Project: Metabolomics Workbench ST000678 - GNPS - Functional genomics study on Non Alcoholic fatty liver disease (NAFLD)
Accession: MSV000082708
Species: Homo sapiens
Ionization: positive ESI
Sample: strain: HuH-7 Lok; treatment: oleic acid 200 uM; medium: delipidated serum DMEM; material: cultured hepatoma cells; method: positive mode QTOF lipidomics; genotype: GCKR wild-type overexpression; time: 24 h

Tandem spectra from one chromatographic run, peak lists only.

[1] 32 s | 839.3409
mz,intensity
839.3375,14
453.1665,100
425.1355,39

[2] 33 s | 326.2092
mz,intensity
326.2061,100
309.2255,15
309.1740,3
309.1544,3
294.1188,8
291.1502,3
281.1766,6
266.1567,4
248.0767,4
225.1163,3
209.1752,8
208.1694,3
207.1035,6
88.1139,9

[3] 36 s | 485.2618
mz,intensity
485.2645,100
468.3690,3
450.3491,2
425.1338,1
284.1765,2
283.1751,1
185.0148,1
133.0830,1
71.0620,28

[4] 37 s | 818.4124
mz,intensity
818.4080,38
432.2365,54
415.2112,100
404.2058,19
387.1797,33
281.1385,5
119.0859,10

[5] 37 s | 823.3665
mz,intensity
823.3667,37
453.1675,10
437.1926,100
409.1619,28

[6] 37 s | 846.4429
mz,intensity
846.4422,22
432.2375,56
415.2108,100
397.2001,3
295.1172,3
281.1386,10
135.0802,5
119.0857,13

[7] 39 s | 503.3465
mz,intensity
501.7157,4
415.2051,6
119.0873,3
89.1114,58
88.1133,100
72.0826,17

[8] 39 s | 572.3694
mz,intensity
572.3723,29
555.4131,3
537.3911,3
528.1896,3
513.1948,5
513.1731,6
371.2239,9
158.1649,100
133.0863,3
89.1096,6

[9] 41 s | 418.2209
mz,intensity
418.2174,100
401.2502,1
401.2054,2
283.1419,2
267.1213,2
137.0861,2
136.0829,3
135.0796,4
133.0650,3
122.0982,1
121.0923,9
120.0881,33
119.0855,38
91.0537,1

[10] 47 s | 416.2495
mz,intensity
398.2056,3
282.1412,6
281.1386,4
136.0843,9
135.0808,15
133.0650,4
120.0893,63
119.0861,100
107.0862,3

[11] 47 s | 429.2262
mz,intensity
429.2316,100
412.2798,4
411.1803,4
369.1837,58
331.1269,3
313.1188,46
309.1759,3
295.1225,2
285.1353,2
257.0533,5
133.1006,16
133.0667,7
119.0858,25
59.0623,5

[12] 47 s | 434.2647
mz,intensity
417.2173,100
416.2180,4
283.1433,7
282.1417,5
137.0868,3
136.0835,8
135.0802,13
121.0922,5
120.0893,19
119.0860,30

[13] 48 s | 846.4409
mz,intensity
846.4410,17
432.2377,29
415.2109,100
281.1376,6
119.0857,9

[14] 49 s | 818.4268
mz,intensity
432.2353,17
415.2131,45
404.2180,30
387.1927,100
331.1318,11
119.0844,4

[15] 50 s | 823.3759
mz,intensity
823.3765,71
455.1697,18
454.1726,10
453.1699,11
437.1936,100
409.1732,22

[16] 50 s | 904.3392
mz,intensity
904.3451,100
868.3661,31
844.2740,5
605.5448,15
604.5568,7
604.5377,7
604.5150,6
490.2824,6
490.1424,17
489.1365,19
473.2588,5
454.1715,8
453.1638,13
437.1946,9

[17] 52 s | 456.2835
mz,intensity
439.3197,6
119.0856,3
88.1132,100
59.0633,20

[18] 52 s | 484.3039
mz,intensity
484.3048,100
482.7585,1
467.3738,2
467.3535,6
449.3480,1
431.3167,2
421.3335,1
413.3077,1
283.1727,2
157.1564,1
133.0847,1
100.1140,1
88.1126,30
69.0449,1

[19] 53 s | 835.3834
mz,intensity
835.3941,84
437.1935,100
421.2096,83

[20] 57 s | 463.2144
mz,intensity
463.2134,100
446.2500,1
446.2266,1
446.1188,1
422.1807,6
422.1495,1
421.1698,2
403.1391,1
381.1214,1
381.1078,4
380.2119,1
365.1375,2
340.8616,1
59.0627,15

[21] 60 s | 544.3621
mz,intensity
544.3625,100
542.6370,1
527.4123,1
527.3151,1
527.2405,1
527.1894,8
526.3399,1
509.3307,1
471.1374,3
471.1194,4
439.2434,1
119.0851,1
102.1310,1
88.1135,17

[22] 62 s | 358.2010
mz,intensity
358.1991,85
341.2134,3
341.0910,100
313.1454,30
256.9650,28
251.0491,3
247.0573,4
229.0447,4
228.0861,3
205.0849,8
165.0729,3
149.0207,12
91.0563,7
59.0607,4

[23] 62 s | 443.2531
mz,intensity
443.2540,100
425.3579,6
425.3026,2
398.2041,6
382.9551,2
322.1348,2
305.2328,2
301.1491,3
301.1244,2
263.1234,6
135.0766,4
120.0902,2
119.0847,10
59.0624,18

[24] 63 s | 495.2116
mz,intensity
495.2154,100
477.3209,6
437.3751,3
435.1840,3
435.1552,3
185.0744,9
184.0723,44
124.9992,1
104.1104,1

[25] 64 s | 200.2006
mz,intensity
200.2003,100
159.0323,10
158.9960,7
140.0018,17
98.9758,84
88.0768,4
54.9887,5

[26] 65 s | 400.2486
mz,intensity
400.2504,93
383.1819,6
364.2785,4
337.1800,4
300.1708,3
300.1585,4
299.1557,3
233.1166,19
199.0735,3
187.1113,10
159.1160,5
133.0635,14
119.0831,5
88.1127,100

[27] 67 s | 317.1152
mz,intensity
317.1156,100
300.2604,10
299.2144,1
282.2497,18
281.2528,2
264.2440,2
264.2305,1
256.9639,2
246.2260,1
166.1287,1
156.1477,1
142.0858,1
98.9768,1
57.0728,1

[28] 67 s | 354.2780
mz,intensity
337.2869,30
337.2671,7
337.2458,16
319.1884,8
277.1746,4
271.9593,4
271.9337,4
253.1522,10
197.1380,8
187.1207,5
175.1297,5
103.0754,6
88.1125,100
59.0639,6

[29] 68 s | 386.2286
mz,intensity
369.2150,7
369.1823,33
313.1199,100
219.1352,13
215.1425,39
201.1276,6
187.1130,4
173.1323,6
159.1152,3
159.0790,14
145.0990,4
131.0851,4
119.0884,3

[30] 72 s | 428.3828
mz,intensity
428.3808,100
411.2958,3
411.2162,2
411.1760,10
393.3031,3
392.3062,8
368.0222,4
356.3202,5
133.0620,5
119.0876,3
102.1301,3
88.1136,7
59.0728,4
59.0626,21

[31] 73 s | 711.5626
mz,intensity
711.5596,21
313.3205,100
313.2372,6

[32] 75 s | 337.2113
mz,intensity
337.2133,74
279.0877,4
133.0664,5
59.0631,100

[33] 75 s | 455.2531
mz,intensity
455.2525,100
438.3628,3
438.3307,1
420.3254,5
419.3491,1
396.2433,1
395.1133,1
394.9956,2
384.2971,1
284.1794,3
283.1758,2
119.0871,4
88.1124,1
59.0627,32

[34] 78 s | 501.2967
mz,intensity
501.3023,100
484.2860,1
419.1707,1
380.2607,11
126.0335,1
122.0711,12
59.0625,10

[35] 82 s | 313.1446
mz,intensity
313.1458,74
296.2256,14
296.1963,5
295.2544,10
277.2223,4
268.2609,30
239.0696,5
205.0850,30
184.1027,7
172.1692,18
149.0226,100
142.1572,12
128.0351,4
91.0545,88

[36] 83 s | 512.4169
mz,intensity
512.4166,100
495.3964,24
495.2349,3
485.6795,3
452.2466,3
408.1501,2
340.2952,11
327.2045,14
303.2585,3
283.1784,3
245.2039,4
157.1580,3
133.0865,8
89.0578,2

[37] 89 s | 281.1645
mz,intensity
281.1636,36
207.0892,24
206.0880,7
205.0879,3
151.0277,100
150.0264,75
149.0224,54
123.0355,4
122.0296,4

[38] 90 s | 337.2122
mz,intensity
337.2097,66
254.1465,3
59.0630,100

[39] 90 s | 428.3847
mz,intensity
369.3100,6
368.2050,5
327.1871,40
326.2043,4
308.1948,6
285.1681,4
267.1621,100
266.3192,4
119.0863,4
88.1132,4
59.0627,16

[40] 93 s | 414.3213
mz,intensity
414.3176,100
397.2948,94
291.2386,5
271.1537,87
247.2087,4
209.1168,6
165.0924,12
133.0844,5
121.0652,12
89.0603,3

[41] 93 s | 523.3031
mz,intensity
505.3487,10
185.0749,27
184.0726,100
124.9995,4

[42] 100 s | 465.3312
mz,intensity
465.3334,100
448.2094,1
448.1168,1
447.3736,1
406.2162,2
406.1463,1
405.2068,1
315.1478,1
301.1402,3
209.0682,1
59.0622,26

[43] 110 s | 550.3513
mz,intensity
550.3444,100
533.2910,24
491.2575,2
491.2280,2
490.2496,2
399.1964,1
365.3069,1
309.1316,3
272.2573,13
237.1663,5
184.0739,24
133.0643,1
119.0849,6
59.0626,2

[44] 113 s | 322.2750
mz,intensity
322.2703,100
305.2818,7
305.2397,14
287.2386,10
287.1866,7
281.1760,19
266.1690,12
262.9794,22
239.1524,13
177.1481,5
150.0264,8
149.0235,6
133.0849,5
104.9926,5

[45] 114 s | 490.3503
mz,intensity
490.3466,100
473.3345,8
473.3022,2
455.3311,6
429.9117,3
417.2137,4
313.2782,3
212.1788,1
59.0635,11

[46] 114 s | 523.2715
mz,intensity
523.2719,100
505.3534,3
505.3320,1
441.1813,1
394.3315,1
340.3213,3
185.0730,1
184.0717,8
124.9993,1
104.1067,2
59.0623,17

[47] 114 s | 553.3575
mz,intensity
553.3522,100
432.2945,21
126.0369,2
122.0711,17
88.1112,3

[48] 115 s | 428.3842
mz,intensity
428.3864,100
411.3140,10
411.2945,7
410.3353,1
375.3380,2
368.2138,7
327.0869,3
309.2819,9
294.1878,2
294.1642,2
293.1834,2
271.1519,7
102.1242,2
59.0628,31

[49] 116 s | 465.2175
mz,intensity
448.2404,7
448.2225,6
392.1755,11
331.1443,65
313.1503,8
313.1292,8
281.1165,8
237.1649,22
235.1463,100
220.1253,21
197.0675,12
129.0715,9
119.0871,9
59.0632,93

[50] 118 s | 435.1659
mz,intensity
400.3188,20
399.3310,24
394.2717,12
379.0963,26
354.3296,27
352.1782,30
229.0006,100
183.0414,43
165.0308,30
147.0195,28
117.0134,15
117.0044,11
82.9913,9
59.0645,16

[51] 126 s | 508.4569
mz,intensity
508.4605,100
491.2890,4
491.2257,89
435.1530,42
434.1544,12
379.0975,56
378.0990,35
323.0348,13
322.0256,14
321.0316,10
297.0727,3
149.0262,5
148.0205,4
88.1139,33

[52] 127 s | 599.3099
mz,intensity
599.3130,100
581.5062,3
531.2725,56
526.3093,3
411.1779,3
397.2021,9
307.1295,3
263.1311,5
235.1487,3
219.1759,5
133.0643,3
119.0858,9
111.0914,2
69.0463,8

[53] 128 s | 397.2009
mz,intensity
397.1995,100
380.3419,12
380.2847,9
352.3503,4
352.3191,24
335.2944,10
306.2566,3
288.2296,4
263.1306,16
204.1819,4
199.1196,6
135.0837,7
133.0735,7
119.0862,52

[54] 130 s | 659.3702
mz,intensity
659.3657,100
642.4871,2
555.3527,2
553.2557,3
460.2756,2
129.1369,3
129.1019,55
128.1206,3
87.0557,13

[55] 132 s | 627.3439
mz,intensity
627.3406,100
415.2540,2
349.2774,2
349.2365,1
301.1493,2
220.1727,3
219.1653,2
119.0878,1
97.0777,31
59.0635,1

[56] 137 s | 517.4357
mz,intensity
517.4365,100
482.3590,2
461.1842,4
458.2847,1
457.3192,1
457.2482,2
457.1817,3
405.1305,2
397.2213,1
397.1920,2
355.2829,1
239.1191,1
122.0706,1
59.0634,19

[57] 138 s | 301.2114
mz,intensity
301.2119,100
284.2686,5
283.2834,27
271.2819,28
265.2741,4
255.2879,9

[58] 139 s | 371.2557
mz,intensity
371.2538,100
354.2427,2
353.3016,1
353.2313,6
330.2028,3
313.1669,6
311.1800,1
259.1821,4
175.0271,2
173.0116,2
129.0635,2
106.0855,5
101.0629,5
59.0633,12

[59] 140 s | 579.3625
mz,intensity
579.3566,13
301.2922,4
301.2108,11
301.1409,100
300.2890,5

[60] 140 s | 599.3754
mz,intensity
599.3790,100
582.2403,2
581.5143,7
531.2689,5
526.3008,4
526.2819,3
470.2271,50
364.1838,6
308.1198,2
300.2877,3
219.1751,8
217.1549,2
163.1116,4
107.0513,5
